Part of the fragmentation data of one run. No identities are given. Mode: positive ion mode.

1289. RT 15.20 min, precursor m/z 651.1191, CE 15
"109.0992","546"; "119.0869","500"; "126.0315","500"; "129.0727","390"; "131.0862","390"; "135.0629","487"; "135.1132","451"; "145.1044","500"; "147.1177","999"; "150.0672","439"; "167.0960","560"; "167.1089","512"; "184.0692","783"; "200.9942","402"; "205.1606","500"; "222.1374","487"; "241.1883","426"; "264.2706","439"; "265.0113","560"; "277.2186","403"; "283.2590","487"; "284.2713","500"; "293.1666","390"; "309.2809","609"; "311.3144","426"; "339.1373","500"; "341.2986","841"; "342.0175","573"; "354.3446","500"; "357.0692","426"; "397.1492","426"; "504.2538","402"; "507.4303","426"; "539.1819","439"; "624.3238","695"; "649.4995","439"

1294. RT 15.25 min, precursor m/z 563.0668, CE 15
"102.0682","428"; "104.1063","78"; "104.1096","69"; "108.0538","63"; "113.0610","114"; "117.0907","151"; "125.0016","80"; "133.0873","820"; "136.9977","74"; "139.1501","80"; "147.1185","75"; "153.1089","76"; "155.0118","407"; "155.0965","67"; "177.1127","211"; "181.1567","65"; "184.0746","132"; "190.0868","71"; "193.0119","75"; "218.1183","227"; "221.1415","71"; "331.1748","140"; "333.1907","82"; "341.2988","230"; "341.3076","999"; "342.3053","117"; "349.1920","66"; "377.2143","63"; "377.2225","79"; "421.2375","116"; "438.2594","543"; "438.2702","145"; "439.2612","218"; "439.2686","112"; "441.3141","65"; "523.2650","71"

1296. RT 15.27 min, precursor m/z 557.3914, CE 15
"104.1063","536"; "125.0051","582"; "131.0849","739"; "131.0916","424"; "133.1030","768"; "143.0823","571"; "145.1050","571"; "159.1184","461"; "170.0732","395"; "173.1288","372"; "184.0985","362"; "201.1291","373"; "213.1292","373"; "230.2169","384"; "247.0526","428"; "247.0959","933"; "257.0724","516"; "307.1053","362"; "309.2948","417"; "318.1858","461"; "323.7402","417"; "337.2731","436"; "350.1714","373"; "385.2668","467"; "387.2860","872"; "387.2937","365"; "396.9534","516"; "441.3192","362"; "465.2398","380"; "497.2075","439"; "501.3004","999"; "503.2277","483"; "503.2539","417"; "511.8466","472"; "531.0151","538"; "557.3904","473"

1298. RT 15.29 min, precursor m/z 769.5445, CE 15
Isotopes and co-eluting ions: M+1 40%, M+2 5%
"102.0690","86"; "117.0917","56"; "124.0811","30"; "125.0012","60"; "131.0707","42"; "133.0859","277"; "146.0927","24"; "146.9818","42"; "177.1124","122"; "184.0740","999"; "185.0772","47"; "221.1393","28"; "627.5331","20"; "628.5368","21"; "645.4840","188"; "646.4764","32"; "646.4943","43"; "647.4950","66"; "647.5070","22"; "648.4882","24"; "648.5020","25"; "710.4203","31"; "711.4298","139"; "711.4466","28"; "712.4472","26"; "761.0224","82"; "761.0409","75"; "761.5278","113"; "762.0325","45"; "769.5435","473"

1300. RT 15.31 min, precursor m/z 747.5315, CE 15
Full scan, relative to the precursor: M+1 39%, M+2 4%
"102.0686","138"; "113.0621","36"; "117.0923","154"; "124.0804","81"; "125.0005","90"; "131.0688","35"; "133.0863","647"; "134.0902","38"; "146.0917","35"; "146.0960","38"; "155.1001","82"; "177.1129","407"; "184.0739","835"; "185.0764","111"; "219.1203","30"; "221.1365","70"; "221.1414","57"; "341.3414","75"; "353.2171","29"; "361.2756","33"; "377.2206","51"; "385.3663","29"; "387.2817","27"; "421.2335","31"; "606.4943","46"; "613.3820","27"; "622.4886","112"; "623.4879","47"; "623.4999","31"; "739.0132","272"; "739.0347","39"; "739.5184","195"; "739.5334","89"; "740.0038","47"; "740.0197","199"; "747.5297","999"

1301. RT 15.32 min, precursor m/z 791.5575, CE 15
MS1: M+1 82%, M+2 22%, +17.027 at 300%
"125.0008","62"; "184.0737","999"; "185.0769","53"; "791.5584","23"

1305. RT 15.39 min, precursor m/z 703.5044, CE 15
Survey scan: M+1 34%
"125.0008","64"; "133.0875","47"; "166.0645","32"; "177.1111","28"; "184.0737","999"; "185.0751","42"

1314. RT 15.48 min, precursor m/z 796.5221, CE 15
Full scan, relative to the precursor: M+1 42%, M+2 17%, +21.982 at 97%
"162.9557","33"; "184.0737","114"; "575.5014","33"; "576.5045","17"; "613.4525","32"; "613.4709","15"; "737.4485","620"; "738.4519","295"; "739.4462","58"; "739.4630","33"; "740.4553","19"; "796.5228","999"

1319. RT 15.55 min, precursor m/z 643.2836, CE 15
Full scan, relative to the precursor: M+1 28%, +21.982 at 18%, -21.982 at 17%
"133.1024","18"; "176.9920","57"; "195.0022","22"; "203.0525","50"; "261.1270","22"; "265.0080","152"; "268.9778","18"; "283.0188","417"; "284.0188","27"; "286.9897","503"; "287.9943","18"; "361.2727","48"; "401.2657","79"; "402.2693","23"; "463.2198","685"; "464.2231","166"; "465.2338","742"; "466.2379","168"; "481.2303","106"; "482.2314","24"; "483.2409","26"; "547.3508","20"; "625.2715","51"; "643.2834","999"

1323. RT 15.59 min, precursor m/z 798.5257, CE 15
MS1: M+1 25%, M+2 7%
"124.9991","20"; "146.9828","18"; "164.9550","27"; "184.0739","374"; "313.2752","18"; "485.1992","18"; "575.4930","22"; "576.4979","27"; "576.5115","27"; "597.4887","31"; "614.4606","37"; "614.4791","27"; "615.4563","24"; "619.4681","169"; "737.4501","134"; "738.4520","809"; "739.4418","238"; "739.4565","399"; "740.4344","27"; "740.4517","103"; "740.4676","41"; "743.4589","89"; "743.4735","26"; "796.5176","82"; "796.5392","21"; "798.5264","999"

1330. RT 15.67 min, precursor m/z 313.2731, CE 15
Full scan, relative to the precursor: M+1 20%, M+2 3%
"114.8996","210"; "114.9039","61"; "116.8951","105"; "118.9207","75"; "123.1190","65"; "127.0337","72"; "129.9251","58"; "131.9046","102"; "133.8942","70"; "136.8922","66"; "154.9044","226"; "154.9685","56"; "155.0105","82"; "155.8918","61"; "156.9199","65"; "158.8905","999"; "159.9061","63"; "160.8819","97"; "160.8876","313"; "162.0925","57"; "162.9501","115"; "165.0649","57"; "176.9024","171"; "180.9229","65"; "185.9454","93"; "186.8814","56"; "188.9047","149"; "191.0423","66"; "202.1673","57"; "210.9304","120"; "211.9395","57"; "229.9418","100"; "243.8629","72"; "253.0807","75"; "307.2509","59"; "313.2720","372"

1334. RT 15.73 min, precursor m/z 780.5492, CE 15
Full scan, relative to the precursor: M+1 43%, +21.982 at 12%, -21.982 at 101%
"125.0004","57"; "146.9823","111"; "184.0738","751"; "185.0765","36"; "465.2318","21"; "465.2413","16"; "575.5021","162"; "576.5059","69"; "577.5089","18"; "596.4689","27"; "597.4836","544"; "598.4881","246"; "599.4896","37"; "720.4665","17"; "721.4760","380"; "722.4791","159"; "723.4868","19"; "780.5486","999"

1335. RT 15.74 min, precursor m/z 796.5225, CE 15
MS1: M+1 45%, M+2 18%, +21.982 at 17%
"162.9562","30"; "184.0725","55"; "575.5051","48"; "576.5020","29"; "613.4521","23"; "613.4650","32"; "613.4789","22"; "614.4569","13"; "614.4733","12"; "736.4245","11"; "736.4393","13"; "737.4479","570"; "738.4538","290"; "739.4484","93"; "739.4702","15"; "796.5226","999"

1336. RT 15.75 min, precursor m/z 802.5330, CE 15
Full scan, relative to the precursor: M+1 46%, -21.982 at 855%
"125.0011","32"; "145.1010","19"; "146.9822","167"; "184.0733","535"; "185.0806","20"; "313.2703","34"; "313.2792","32"; "441.2320","25"; "487.2247","21"; "489.2355","22"; "597.4809","45"; "597.4925","54"; "598.4979","23"; "599.4996","64"; "619.4677","919"; "620.4692","403"; "621.4805","397"; "621.4948","88"; "622.4862","196"; "623.4939","48"; "743.4585","567"; "744.4646","211"; "745.4681","230"; "745.4882","87"; "746.4761","108"; "747.4793","22"; "802.5317","999"

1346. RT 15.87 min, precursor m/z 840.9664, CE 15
"109.9407","327"; "110.0722","436"; "114.9815","560"; "118.0080","334"; "118.9475","480"; "120.0815","830"; "124.0652","347"; "125.9463","555"; "127.0913","293"; "129.1028","617"; "135.0112","300"; "136.0745","627"; "138.1198","497"; "165.2035","301"; "169.0985","342"; "200.2291","574"; "218.0078","754"; "222.9823","342"; "245.1862","631"; "360.8536","340"; "652.8796","317"; "750.0846","319"; "758.6559","397"; "760.9998","662"; "765.2555","522"; "774.7595","318"; "792.3928","892"; "796.2948","591"; "809.2524","352"; "810.6605","592"; "817.0740","407"; "818.8133","999"; "824.9499","601"; "826.0381","293"; "826.6432","323"; "828.0861","506"

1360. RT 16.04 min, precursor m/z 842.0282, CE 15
"110.0722","934"; "120.0825","651"; "129.1046","754"; "136.0766","651"; "155.0816","407"; "240.1360","524"; "272.1582","532"; "351.3452","487"; "632.4543","610"; "643.6159","410"; "653.3647","442"; "656.2185","500"; "673.3820","491"; "697.9300","508"; "712.9637","405"; "722.7932","688"; "734.1686","471"; "760.6096","442"; "761.1646","413"; "774.4158","999"; "777.6210","479"; "802.7483","610"; "813.6911","712"; "814.7079","508"; "818.3011","618"; "818.9716","503"; "821.2893","471"; "825.3667","401"; "828.4256","704"; "829.1826","475"; "829.3301","430"; "835.8365","979"; "835.9387","467"; "836.2835","475"; "838.3984","651"; "839.3245","954"

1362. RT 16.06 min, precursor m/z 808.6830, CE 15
"102.0554","337"; "110.0696","658"; "120.0817","353"; "129.1040","999"; "130.0500","888"; "155.0793","568"; "201.1273","395"; "209.0912","363"; "212.1234","410"; "226.1232","336"; "520.8233","359"; "601.7692","304"; "622.2781","442"; "672.1479","762"; "681.9214","320"; "688.7952","308"; "696.0034","339"; "706.3374","446"; "752.7195","347"; "755.8977","998"; "758.3873","537"; "773.6943","331"; "775.7861","485"; "783.3825","375"; "783.8315","446"; "784.0427","418"; "785.9954","399"; "787.3726","379"; "788.5742","351"; "789.1309","395"; "789.1904","466"; "793.8452","387"; "796.9190","576"; "797.9846","371"; "800.2804","379"; "802.2670","375"

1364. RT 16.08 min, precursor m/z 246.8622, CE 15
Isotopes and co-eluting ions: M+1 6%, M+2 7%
"101.9963","404"; "102.9282","344"; "102.9461","531"; "103.9691","748"; "106.1079","307"; "106.9483","351"; "116.8765","636"; "117.0649","516"; "120.8378","404"; "123.0355","374"; "128.0013","493"; "128.8748","643"; "132.0794","299"; "137.8272","591"; "144.8234","269"; "144.9128","306"; "144.9775","404"; "149.9078","278"; "150.9145","441"; "162.9257","291"; "164.0735","449"; "165.1298","366"; "167.9171","471"; "172.8602","695"; "173.9118","269"; "178.0095","396"; "178.7837","456"; "178.9200","314"; "183.1094","516"; "188.9085","999"; "195.1882","471"; "198.0227","523"; "201.8654","344"; "208.1209","360"; "235.2372","344"; "240.9651","374"

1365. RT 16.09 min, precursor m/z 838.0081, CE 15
"110.0728","518"; "120.0821","321"; "129.1021","576"; "130.0516","491"; "144.0583","535"; "147.8745","321"; "155.0809","313"; "166.8977","333"; "209.0654","448"; "510.2534","365"; "664.4859","507"; "673.7383","404"; "684.9050","428"; "695.0991","420"; "723.3695","385"; "732.3433","468"; "733.3964","357"; "738.8873","321"; "759.9132","527"; "762.2645","999"; "775.2725","428"; "785.5352","599"; "790.5480","404"; "801.8496","694"; "806.3554","325"; "807.8294","567"; "820.9125","321"; "821.1589","503"; "821.7646","412"; "822.3930","626"; "823.2078","313"; "828.8712","341"; "832.4031","327"; "833.4418","365"; "834.6509","551"; "834.9457","333"

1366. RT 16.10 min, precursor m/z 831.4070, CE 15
"110.0719","311"; "129.1039","440"; "175.0955","330"; "184.0724","298"; "208.1245","273"; "413.7513","299"; "443.1544","295"; "539.9101","326"; "652.5961","277"; "678.8671","260"; "714.9343","260"; "715.1340","290"; "726.4006","431"; "735.2032","334"; "741.9858","304"; "743.8112","321"; "749.0750","295"; "751.7993","414"; "774.7618","533"; "776.1640","334"; "784.3439","290"; "787.0500","440"; "788.7776","264"; "793.8428","497"; "794.7979","999"; "795.6653","519"; "805.6970","343"; "807.4167","264"; "809.3268","502"; "810.6523","629"; "813.9722","797"; "820.6003","541"; "820.6431","871"; "823.2821","467"; "823.5464","339"; "826.1423","273"

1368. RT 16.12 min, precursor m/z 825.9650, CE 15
"110.0722","724"; "120.0816","825"; "129.1024","999"; "136.0773","368"; "150.0726","320"; "167.0932","330"; "226.1573","419"; "276.2739","335"; "282.1410","353"; "525.2431","608"; "552.3155","570"; "569.2785","297"; "586.2855","391"; "645.7959","396"; "647.8259","349"; "655.8718","320"; "664.0728","740"; "698.5450","325"; "704.8677","339"; "704.9948","377"; "719.8643","386"; "720.0573","301"; "736.1599","325"; "760.8873","344"; "763.2918","391"; "767.2480","382"; "767.3387","514"; "772.1539","537"; "775.3930","372"; "781.4023","919"; "782.5311","481"; "790.8104","320"; "796.6043","316"; "798.6311","740"; "801.7242","933"; "802.6734","712"

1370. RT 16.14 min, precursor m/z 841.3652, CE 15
"105.1390","328"; "110.0735","443"; "128.0788","509"; "129.1033","418"; "156.8024","335"; "174.0080","355"; "561.0474","300"; "577.9592","403"; "622.2214","490"; "700.3471","320"; "748.8701","312"; "751.3502","296"; "764.4022","367"; "772.5183","766"; "773.9440","272"; "790.6755","300"; "797.7953","359"; "799.4242","746"; "802.0449","797"; "807.3834","304"; "809.2013","809"; "817.2576","999"; "819.0430","718"; "821.1418","517"; "822.4548","355"; "824.3366","951"; "824.4194","418"; "827.0309","533"; "830.0016","406"; "831.9220","608"; "832.7844","272"; "832.9055","272"; "833.7291","777"; "834.4769","509"; "836.6880","403"; "839.3380","280"

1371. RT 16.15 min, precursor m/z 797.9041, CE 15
"110.0733","478"; "124.0132","330"; "129.1034","999"; "129.1096","265"; "130.1075","315"; "227.1047","280"; "249.0995","295"; "254.1277","239"; "300.1938","249"; "360.7098","269"; "442.3025","300"; "468.2097","269"; "497.7339","269"; "509.7660","315"; "531.6170","254"; "542.2529","300"; "594.9018","534"; "597.9628","427"; "620.3126","356"; "628.9790","269"; "634.8025","381"; "642.0017","361"; "648.5304","259"; "650.8687","264"; "684.0540","330"; "704.5205","320"; "721.8078","274"; "740.6735","269"; "741.3569","269"; "741.5037","391"; "742.1899","539"; "763.5225","290"; "765.1868","391"; "774.5654","498"; "785.1071","508"; "787.5462","417"

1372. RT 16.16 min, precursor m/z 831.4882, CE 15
"110.0734","479"; "120.0860","311"; "129.1025","487"; "159.0931","512"; "184.0688","388"; "197.0532","353"; "197.1030","353"; "197.1292","311"; "212.0853","487"; "227.1006","319"; "235.1135","386"; "250.0629","344"; "255.1113","621"; "295.1391","395"; "460.4767","487"; "472.7999","479"; "551.3029","562"; "644.7388","344"; "651.3326","437"; "653.9664","646"; "681.3604","395"; "693.3364","336"; "710.3857","319"; "713.7598","327"; "741.0483","437"; "755.1987","999"; "757.3916","512"; "769.7145","336"; "771.8562","353"; "788.0607","327"; "795.9180","378"; "804.2445","697"; "805.9051","327"; "807.8926","974"; "815.8190","386"; "816.6265","403"

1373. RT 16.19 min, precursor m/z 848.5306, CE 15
"125.1043","541"; "129.1032","949"; "195.0813","351"; "216.0948","420"; "243.0460","442"; "248.1141","336"; "249.7675","397"; "353.2020","351"; "439.2706","458"; "473.1873","374"; "482.7576","320"; "568.2908","389"; "582.1841","313"; "610.9786","549"; "614.6053","473"; "615.8004","374"; "629.8135","343"; "634.2811","549"; "651.8137","915"; "659.3522","999"; "684.3560","412"; "689.3621","511"; "727.6662","564"; "739.6408","343"; "742.0965","968"; "749.0811","831"; "780.5535","773"; "784.6423","709"; "785.9218","359"; "798.0352","450"; "812.7643","618"; "813.4196","526"; "817.5756","557"; "822.3925","359"; "832.1417","450"; "843.4105","404"

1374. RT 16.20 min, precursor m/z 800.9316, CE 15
"106.0310","661"; "187.1274","675"; "198.1289","610"; "205.1415","688"; "207.1177","610"; "209.1394","571"; "295.1607","726"; "449.6937","726"; "532.3682","636"; "552.1970","506"; "607.2775","493"; "619.4671","506"; "622.1909","519"; "635.0093","532"; "635.2816","532"; "637.2994","584"; "652.7338","791"; "664.6326","700"; "683.3449","700"; "689.0319","506"; "692.3506","999"; "699.9191","661"; "704.7365","506"; "706.4705","986"; "711.7561","480"; "719.3292","506"; "736.3501","597"; "737.3855","765"; "739.6877","610"; "745.4546","559"; "745.4763","649"; "761.5747","519"; "768.8832","986"; "776.7274","986"; "781.6780","649"; "797.3882","597"

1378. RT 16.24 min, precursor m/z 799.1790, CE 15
"110.0732","539"; "152.0845","578"; "185.0397","565"; "204.0808","512"; "221.1037","552"; "297.1300","762"; "306.1928","539"; "336.2690","578"; "368.1039","762"; "429.9991","631"; "458.2109","605"; "470.1779","512"; "532.0229","591"; "533.1981","526"; "546.6475","539"; "563.2615","710"; "568.6135","512"; "597.4882","539"; "617.7114","591"; "637.2892","512"; "676.9695","749"; "678.1125","789"; "687.6325","920"; "688.8843","999"; "690.0944","578"; "696.6631","933"; "704.1181","526"; "708.8709","618"; "726.8232","723"; "736.6886","789"; "737.7352","657"; "753.3610","723"; "774.6470","539"; "781.0419","867"; "788.2518","880"; "789.7327","684"

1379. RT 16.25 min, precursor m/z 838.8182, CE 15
"102.0561","559"; "110.0703","460"; "129.1009","859"; "141.1050","400"; "153.0673","420"; "154.0510","669"; "197.1081","789"; "240.1644","649"; "331.1780","440"; "464.7973","669"; "483.0675","430"; "484.1133","509"; "529.4673","519"; "542.2551","529"; "554.2599","500"; "560.2874","519"; "583.9962","559"; "634.9731","400"; "663.0831","549"; "667.8622","410"; "673.2968","440"; "679.0886","649"; "680.9941","480"; "696.3070","999"; "713.6196","400"; "747.3235","400"; "749.3802","410"; "750.6841","839"; "775.9148","519"; "777.2333","819"; "794.0856","589"; "813.6245","649"; "815.8000","569"; "817.0159","609"; "820.6411","400"; "821.9228","579"

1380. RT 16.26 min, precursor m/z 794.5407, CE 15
"102.0595","430"; "128.1035","428"; "157.0981","429"; "366.1834","349"; "378.0790","755"; "457.2310","349"; "470.1050","546"; "509.6885","418"; "529.3044","383"; "542.1179","360"; "567.3483","639"; "573.2844","488"; "582.7374","906"; "590.2451","372"; "603.1214","441"; "613.1691","360"; "618.8396","604"; "625.8160","476"; "632.3121","430"; "635.3477","453"; "637.9443","372"; "638.1595","871"; "651.0723","349"; "658.3029","531"; "658.3193","523"; "661.5763","558"; "666.3271","639"; "672.9545","999"; "694.3126","546"; "698.1408","407"; "717.0697","418"; "731.5036","372"; "748.1224","709"; "750.6422","476"; "751.5715","372"; "758.9107","558"

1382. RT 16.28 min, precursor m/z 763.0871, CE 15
"130.0508","725"; "140.0711","463"; "162.1037","475"; "164.0714","813"; "184.9803","425"; "206.2315","600"; "224.2504","413"; "275.7400","525"; "305.6739","425"; "326.6610","400"; "352.0827","475"; "353.7482","400"; "371.9286","413"; "396.0822","400"; "398.1389","600"; "400.0395","438"; "426.2065","450"; "442.2495","400"; "494.2094","413"; "527.5801","800"; "549.2155","413"; "558.2345","850"; "560.2533","999"; "560.2702","606"; "582.8081","513"; "593.5814","525"; "608.6063","475"; "626.3074","538"; "633.6957","513"; "655.1554","500"; "671.1299","425"; "673.7887","450"; "696.2307","600"; "719.3751","650"; "744.7430","575"; "747.3352","513"

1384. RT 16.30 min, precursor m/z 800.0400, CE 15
"110.0740","442"; "143.1217","375"; "162.1010","428"; "210.1277","366"; "210.2019","366"; "231.1519","294"; "235.1224","348"; "302.1656","277"; "324.1376","606"; "328.2030","330"; "358.1728","277"; "434.1753","303"; "438.4037","321"; "458.0869","330"; "543.2514","366"; "546.3376","428"; "601.7897","277"; "621.2905","384"; "646.3052","312"; "673.2120","321"; "681.1465","303"; "683.6631","999"; "687.3284","589"; "692.2526","357"; "696.8215","285"; "702.6339","285"; "708.8853","294"; "710.0873","455"; "725.3043","321"; "728.5159","321"; "743.3795","419"; "743.4646","392"; "771.8077","321"; "774.3687","410"; "788.3694","312"; "793.2879","651"

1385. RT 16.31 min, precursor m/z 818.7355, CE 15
"110.0714","630"; "214.1166","426"; "239.1155","470"; "312.0459","646"; "312.0782","573"; "332.9154","397"; "339.2540","441"; "404.8286","397"; "433.8945","676"; "460.9586","441"; "508.6864","602"; "526.3307","543"; "537.0729","397"; "545.2790","543"; "548.8881","676"; "586.0292","485"; "597.6980","764"; "625.0660","602"; "626.1757","470"; "629.7988","529"; "662.8531","500"; "670.5168","720"; "676.5967","426"; "706.5552","999"; "720.3024","529"; "728.1796","441"; "731.0582","426"; "745.6627","543"; "754.5418","661"; "761.4434","482"; "769.4174","441"; "773.7404","735"; "775.3138","426"; "787.6668","720"; "792.3527","426"; "808.2631","500"

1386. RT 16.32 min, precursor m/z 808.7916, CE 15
"125.0008","407"; "136.0650","278"; "184.0730","287"; "185.0798","268"; "265.0722","250"; "302.1921","324"; "380.7925","314"; "408.1501","296"; "478.9117","398"; "489.4314","296"; "508.6546","324"; "524.2369","240"; "554.5734","250"; "560.3502","240"; "576.2371","268"; "582.7344","240"; "584.2972","278"; "596.1642","278"; "599.3287","268"; "607.3021","314"; "616.3116","250"; "618.2663","370"; "618.5607","240"; "622.5146","999"; "629.7231","259"; "671.5240","740"; "673.1600","444"; "715.0853","367"; "719.5595","250"; "736.5144","259"; "738.9820","259"; "746.0753","453"; "760.6226","342"; "773.3582","268"; "801.8190","980"; "804.1274","426"

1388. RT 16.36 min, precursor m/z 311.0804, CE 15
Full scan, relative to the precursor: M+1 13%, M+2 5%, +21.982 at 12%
"102.1017","58"; "111.9042","45"; "129.0709","60"; "132.9169","105"; "142.9920","130"; "146.8557","47"; "151.0175","54"; "161.8699","70"; "169.8774","80"; "171.8601","68"; "187.8341","60"; "190.0739","45"; "190.8277","47"; "192.8690","73"; "195.1019","66"; "205.8511","47"; "209.8750","999"; "210.0548","56"; "210.8715","53"; "210.8762","203"; "210.8875","49"; "212.2435","58"; "214.8599","74"; "226.1397","47"; "227.8840","321"; "228.8803","82"; "228.8954","62"; "233.8590","54"; "235.8988","64"; "246.8982","148"; "247.8949","64"; "250.8929","110"; "250.8996","136"; "278.8329","86"; "286.8347","97"; "297.8298","47"

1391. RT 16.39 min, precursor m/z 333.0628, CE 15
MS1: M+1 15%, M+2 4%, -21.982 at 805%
"110.9789","265"; "116.8749","299"; "143.8609","491"; "144.9155","254"; "146.9893","278"; "153.0888","256"; "154.0802","299"; "155.8949","254"; "158.9277","288"; "172.8644","395"; "174.8679","267"; "185.8727","384"; "187.8338","999"; "189.8459","598"; "195.1116","256"; "197.0304","278"; "201.8644","388"; "201.8731","310"; "209.1355","320"; "217.8463","448"; "220.1236","320"; "223.1513","245"; "225.8375","299"; "231.8630","512"; "233.8327","352"; "247.8336","278"; "249.8341","438"; "250.8236","598"; "252.8320","310"; "253.8817","267"; "263.1765","245"; "266.0341","598"; "267.8405","448"; "279.3329","374"; "283.3212","278"; "289.0894","288"

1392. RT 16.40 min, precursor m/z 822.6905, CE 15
"135.0648","499"; "175.0869","420"; "176.0571","639"; "254.7202","519"; "273.9927","460"; "311.1823","440"; "359.6610","779"; "426.9919","400"; "452.0907","500"; "477.0456","579"; "496.6030","519"; "497.1191","460"; "499.5688","599"; "501.4446","420"; "511.0424","999"; "512.8006","539"; "550.9807","659"; "564.5093","420"; "564.6488","579"; "624.6072","480"; "662.6500","420"; "670.5753","480"; "687.5352","819"; "695.5325","440"; "696.2417","480"; "699.5097","440"; "709.5963","719"; "713.3519","619"; "717.5789","519"; "731.0762","480"; "733.8398","519"; "776.6050","659"; "783.2830","539"; "793.4138","739"; "810.5336","460"; "813.1594","679"

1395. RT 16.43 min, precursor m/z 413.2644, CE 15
"140.8976","274"; "151.9256","451"; "156.8953","373"; "158.9111","273"; "189.8299","398"; "204.8363","999"; "237.9779","345"; "248.8118","424"; "248.8296","380"; "256.8901","318"; "257.8221","398"; "257.8374","300"; "260.7663","310"; "262.7727","343"; "263.8086","533"; "265.1616","416"; "265.8040","747"; "266.7323","336"; "270.7743","619"; "282.8026","539"; "283.8030","324"; "283.8145","682"; "286.7863","380"; "289.7695","295"; "303.7867","398"; "304.7579","486"; "307.7993","318"; "309.7982","778"; "322.7659","451"; "329.8509","274"; "337.2495","283"; "338.4114","274"; "347.0118","310"; "350.2953","336"; "350.7502","274"; "351.7583","283"

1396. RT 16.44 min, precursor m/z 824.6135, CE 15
"226.9464","298"; "231.1125","507"; "249.0848","298"; "276.7574","343"; "281.8557","418"; "288.0645","418"; "336.9139","328"; "379.0117","418"; "390.8660","343"; "439.0385","552"; "458.7726","611"; "469.8362","701"; "489.7500","418"; "510.8004","999"; "544.4841","507"; "576.7760","358"; "584.6719","358"; "591.1794","298"; "602.6662","298"; "624.0768","388"; "627.4498","313"; "649.7343","298"; "653.6845","462"; "655.7508","552"; "668.6666","313"; "707.5557","447"; "722.8337","388"; "732.0767","298"; "734.0883","745"; "747.5248","328"; "756.0534","313"; "761.0759","641"; "764.0280","328"; "769.4774","328"; "771.5764","388"; "791.5129","656"

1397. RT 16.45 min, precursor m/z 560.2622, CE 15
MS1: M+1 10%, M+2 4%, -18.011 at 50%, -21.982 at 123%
"136.0632","43"; "136.1209","44"; "178.0637","36"; "198.1394","32"; "250.8746","35"; "283.8513","39"; "287.3226","30"; "288.7883","64"; "295.8492","35"; "307.9083","46"; "314.7785","35"; "342.7933","32"; "362.0649","66"; "387.2851","39"; "396.6999","50"; "414.7397","32"; "422.2237","53"; "438.7953","34"; "441.8929","48"; "443.1735","34"; "445.6718","35"; "449.1057","64"; "454.5336","52"; "457.1887","39"; "461.1433","57"; "481.4974","57"; "502.2119","36"; "504.0924","34"; "530.2182","37"; "535.5132","79"; "541.0271","55"; "542.2292","31"; "542.2459","38"; "542.2633","46"; "560.2538","832"; "560.2680","999"

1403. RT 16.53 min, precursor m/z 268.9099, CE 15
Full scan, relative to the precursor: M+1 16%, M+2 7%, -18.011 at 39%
"110.9042","400"; "122.9505","350"; "125.0813","647"; "144.8681","375"; "157.1918","400"; "165.0723","549"; "167.8787","475"; "182.8639","599"; "187.9021","475"; "192.8862","649"; "195.1080","375"; "200.8754","849"; "204.9033","524"; "206.8978","375"; "208.9079","774"; "212.9022","450"; "216.9442","699"; "224.9234","375"; "244.8747","999"; "252.9413","500"; "258.9814","445"

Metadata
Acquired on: Waters SYNAPT G2-S
